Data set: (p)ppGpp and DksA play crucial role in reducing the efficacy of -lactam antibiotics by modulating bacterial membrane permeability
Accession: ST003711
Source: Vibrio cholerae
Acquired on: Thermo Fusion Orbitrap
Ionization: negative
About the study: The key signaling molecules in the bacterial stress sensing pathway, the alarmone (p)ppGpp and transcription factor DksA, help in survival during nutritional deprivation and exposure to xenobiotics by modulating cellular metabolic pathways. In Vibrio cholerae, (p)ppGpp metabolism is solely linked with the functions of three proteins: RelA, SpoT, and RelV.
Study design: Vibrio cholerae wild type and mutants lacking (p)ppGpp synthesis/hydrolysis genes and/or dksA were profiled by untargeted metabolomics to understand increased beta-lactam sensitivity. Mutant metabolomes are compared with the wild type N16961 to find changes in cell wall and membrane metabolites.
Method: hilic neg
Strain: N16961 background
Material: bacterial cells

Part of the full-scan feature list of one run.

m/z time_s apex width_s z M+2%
143.915 315 9.5e3 39 - -
272.063 315 9.0e3 14 - -
140.986 315 9.0e3 36 - -
924.487 315 8.7e3 25 - -
312.734 315 8.7e3 23 - -
219.845 315 8.1e3 20 - -
121.944 315 7.4e3 28 - -
986.112 315 6.1e3 13 - -
988.109 315 6.0e3 13 - -
618.446 315 5.7e3 16 - -
95.025 315 5.6e3 59 - -
382.886 315 5.6e3 48 - -
392.183 315 5.2e3 9 - -
612.454 315 5.0e3 13 - -
220.971 317 4.1e4 29 - -
247.041 317 3.6e4 18 - -
330.700 317 3.5e4 25 - -
686.142 317 3.3e4 9 - -
112.896 317 2.6e4 36 - -
318.720 317 2.4e4 25 - -
209.067 317 2.0e4 16 - -
336.692 317 1.9e4 25 - -
480.562 317 1.9e4 25 - -
158.847 317 1.8e4 27 - -
173.057 317 1.4e4 11 - -
688.384 317 1.2e4 20 - -
558.490 317 1.2e4 16 - -
390.655 317 1.2e4 25 - -
175.072 317 1.2e4 7 - -
410.624 317 1.2e4 18 - -
186.829 317 1.1e4 23 - -
392.653 317 1.1e4 29 - -
314.100 317 1.1e4 5 - -
614.451 317 1.1e4 16 - -
262.759 317 1.1e4 27 - -
686.387 317 9.7e3 18 - -
311.100 317 9.5e3 14 - -
168.914 317 9.4e3 41 - -
177.845 317 7.9e3 21 - -
708.352 317 7.7e3 11 - -
230.047 317 7.6e3 13 - -
219.855 317 7.3e3 23 - -
486.554 317 7.2e3 9 - -
452.703 317 6.8e3 9 - -
170.911 317 5.9e3 39 - -
299.866 317 5.9e3 18 - -
187.861 317 5.2e3 18 - -
672.411 317 5.1e3 18 - -
246.021 319 2.3e4 16 - -
190.952 319 1.2e4 14 - -
174.978 319 1.0e4 9 - -
279.858 319 7.0e3 16 - -
372.690 319 5.5e3 18 - -
223.001 320 5.9e4 9 - -
296.934 320 4.2e4 9 - -
99.009 320 3.5e4 12 - -
145.050 320 3.1e4 11 - -
201.802 320 2.7e4 27 - -
232.976 320 2.3e4 59 - -
370.867 320 2.1e4 9 - -
372.864 320 1.8e4 9 - -
298.931 320 1.8e4 9 - -
258.978 320 1.7e4 9 - -
446.797 320 1.1e4 9 - -
354.893 320 1.1e4 7 - -
444.799 320 1.0e4 9 - -
228.908 320 1.0e4 12 - -
520.729 320 9.7e3 7 - -
188.972 320 9.4e3 27 - -
277.861 320 8.3e3 11 - -
302.840 320 7.8e3 11 - -
112.999 320 6.5e3 44 - -
376.773 320 6.2e3 9 - -
92.025 320 5.2e3 71 - -
202.987 322 5.6e4 50 - -
149.045 322 3.6e4 14 - -
328.107 322 1.7e4 12 - -
187.010 322 1.1e4 48 - -
244.068 322 1.0e4 11 - -
522.727 322 9.0e3 7 - -
388.664 322 6.9e3 21 - -
93.009 322 6.4e3 44 - -
257.240 322 6.1e3 67 - -
288.157 322 5.8e3 18 - -
297.083 322 5.5e3 11 - -
91.004 324 2.7e4 85 - -
96.922 324 1.2e4 23 - -
310.994 324 8.8e3 28 - -
240.798 324 8.6e3 50 - -
261.979 324 8.2e3 18 - -
298.757 324 7.1e3 21 - -
402.117 324 6.6e3 11 - -
390.661 324 5.5e3 20 - -
279.039 326 4.7e4 7 - -
182.834 326 3.8e4 32 - -
184.831 326 3.5e4 29 - -
204.034 326 2.4e4 11 - -
242.790 326 2.1e4 30 - -
466.585 326 1.5e4 9 - -
193.816 326 1.3e4 29 - -
958.518 326 1.3e4 16 1 -
320.717 326 1.2e4 23 - -
168.858 326 8.9e3 27 - -
166.860 326 8.5e3 39 - -
187.109 328 2.3e4 11 - -
190.004 328 2.1e4 12 - -
477.173 328 1.6e4 11 - -
500.658 328 1.3e4 14 - -
282.809 328 1.0e4 34 - -
191.056 328 8.0e3 20 - -
429.236 328 7.2e3 9 - -
306.853 328 6.9e3 27 - -
315.168 328 6.2e3 27 - -
216.908 328 5.8e3 39 - -
174.030 328 5.8e3 11 - -
194.956 328 5.7e3 35 - -
206.879 328 5.4e3 28 - -
146.082 329 6.0e4 12 - -
242.052 329 4.7e4 16 - -
214.049 329 3.5e4 11 - -
237.092 329 2.5e4 9 - -
296.135 329 2.2e4 9 - -
326.110 329 1.9e4 9 - -
200.033 329 1.9e4 11 - -
326.146 329 1.1e4 9 - -
299.011 329 1.1e4 9 - -
314.885 329 1.0e4 41 - -
240.952 329 9.8e3 34 - -
304.857 329 9.6e3 32 - -
280.812 329 9.5e3 43 - -
924.989 329 8.4e3 23 2 -
230.924 329 8.0e3 32 - -
345.178 329 6.8e3 21 - -
118.076 329 5.9e3 9 - -
153.067 329 5.9e3 18 - -
143.035 331 5.5e4 16 - -
239.077 331 4.6e4 16 - -
225.062 331 3.2e4 12 - -
959.021 331 1.6e4 18 2 -
359.120 331 1.4e4 12 - -
227.033 331 1.4e4 28 - -
327.932 331 1.2e4 11 - -
222.062 331 1.1e4 14 - -
198.075 331 1.0e4 11 - -
218.022 331 9.4e3 9 - -
337.054 331 9.2e3 14 - -
362.898 331 7.8e3 12 - -
477.794 331 7.3e3 11 - -
288.966 331 6.9e3 12 - -
367.105 331 6.6e3 7 - -
509.663 331 6.3e3 23 - -
136.863 331 6.2e3 20 - -
258.982 331 5.7e3 11 - -
134.028 331 5.1e3 7 - -
113.024 333 6.0e4 16 - -
253.999 333 4.8e4 11 1 36
212.981 333 4.2e4 7 - -
360.130 333 3.8e4 11 1 -
131.035 333 3.7e4 12 - -
190.933 333 2.9e4 7 - -
172.962 333 2.7e4 7 - -
216.051 333 2.2e4 16 - -
198.965 333 1.8e4 7 - -
200.056 333 1.7e4 7 - -
300.825 333 1.7e4 5 - -
264.028 333 1.3e4 12 - -
165.041 333 1.1e4 89 - -
174.959 333 1.0e4 7 - -
401.865 333 9.1e3 9 - -
356.742 333 7.9e3 37 - -
329.929 333 7.9e3 9 - -
185.082 333 7.7e3 62 - -
364.895 333 7.3e3 14 - -
190.037 333 7.0e3 16 - -
403.862 333 6.8e3 11 - -
124.040 333 6.0e3 59 - -
90.028 333 5.7e3 37 - -
159.030 333 5.6e3 18 - -
110.025 333 5.4e3 73 - -
100.004 333 5.3e3 23 - -
278.044 335 2.8e4 12 - -
218.067 335 1.6e4 7 - -
344.183 335 1.5e4 16 - -
213.125 335 1.2e4 9 - -
244.130 335 1.1e4 16 - -
262.070 335 7.9e3 9 - -
238.025 335 7.1e3 11 - -
277.842 335 6.9e3 9 - -
125.024 335 6.1e3 12 - -
125.900 335 5.1e3 11 - -
236.971 336 1.4e4 48 - -
152.996 336 8.5e3 7 - -
324.914 336 6.7e3 39 - -
102.028 336 6.6e3 41 - -
284.162 336 6.0e3 27 - -
173.118 336 5.0e3 28 - -
201.026 338 4.5e4 52 - -
343.020 338 4.1e4 9 - -
320.973 338 3.7e4 9 - -
392.909 338 3.7e4 9 - -
